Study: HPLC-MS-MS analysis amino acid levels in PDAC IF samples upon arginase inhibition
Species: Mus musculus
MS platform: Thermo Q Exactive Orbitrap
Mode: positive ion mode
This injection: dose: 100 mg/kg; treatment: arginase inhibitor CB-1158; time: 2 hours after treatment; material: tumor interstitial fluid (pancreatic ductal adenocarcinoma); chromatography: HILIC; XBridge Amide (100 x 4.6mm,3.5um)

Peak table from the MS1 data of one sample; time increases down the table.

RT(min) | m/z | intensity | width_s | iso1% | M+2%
10.36 | 260.8443 | 3.6e4 | 18 | - | -
10.38 | 142.0861 | 5.0e4 | 97 | - | -
10.43 | 162.8992 | 6.4e4 | 42 | - | -
10.43 | 348.9905 | 6.4e4 | 21 | - | -
10.43 | 151.0839 | 5.6e4 | 15 | - | -
10.43 | 434.3117 | 4.9e4 | 26 | - | -
10.43 | 218.8597 | 3.9e4 | 22 | - | -
10.43 | 143.0234 | 3.8e4 | 33 | - | -
10.45 | 201.9639 | 6.9e5 | 40 | - | -
10.45 | 205.0346 | 6.6e5 | 28 | - | -
10.45 | 278.9550 | 1.8e5 | 89 | - | -
10.45 | 337.8984 | 1.8e5 | 11 | - | -
10.45 | 283.0450 | 1.7e5 | 33 | - | -
10.45 | 305.0269 | 1.5e5 | 30 | - | -
10.45 | 217.1043 | 1.2e5 | 92 | - | -
10.45 | 354.9251 | 1.2e5 | 11 | - | -
10.45 | 327.0087 | 1.0e5 | 21 | - | -
10.45 | 261.1305 | 9.3e4 | 45 | - | -
10.45 | 187.1551 | 8.9e4 | 15 | - | -
10.45 | 321.9223 | 7.4e4 | 32 | - | -
10.45 | 243.0989 | 7.0e4 | 98 | - | -
10.45 | 142.0213 | 6.7e4 | 33 | - | -
10.45 | 348.0694 | 6.5e4 | 69 | - | -
10.45 | 257.1970 | 6.3e4 | 9 | - | -
10.45 | 359.8799 | 6.1e4 | 9 | - | -
10.45 | 364.8357 | 5.8e4 | 7 | - | -
10.45 | 259.9225 | 5.6e4 | 33 | - | -
10.45 | 261.9763 | 4.7e4 | 32 | - | -
10.45 | 238.8622 | 4.0e4 | 34 | - | -
10.48 | 165.0878 | 4.7e5 | 62 | - | -
10.48 | 179.9821 | 4.6e5 | 57 | - | -
10.48 | 158.9218 | 4.3e5 | 83 | - | -
10.48 | 156.0766 | 3.2e5 | 74 | 8 | -
10.48 | 283.9666 | 1.7e5 | 34 | - | -
10.48 | 258.2365 | 1.6e5 | 156 | - | -
10.48 | 239.9198 | 6.3e4 | 39 | - | -
10.48 | 278.8804 | 4.6e4 | 40 | - | -
10.48 | 342.8541 | 4.5e4 | 7 | - | -
10.48 | 110.0712 | 3.5e4 | 89 | - | -
10.50 | 299.9405 | 5.4e4 | 33 | - | -
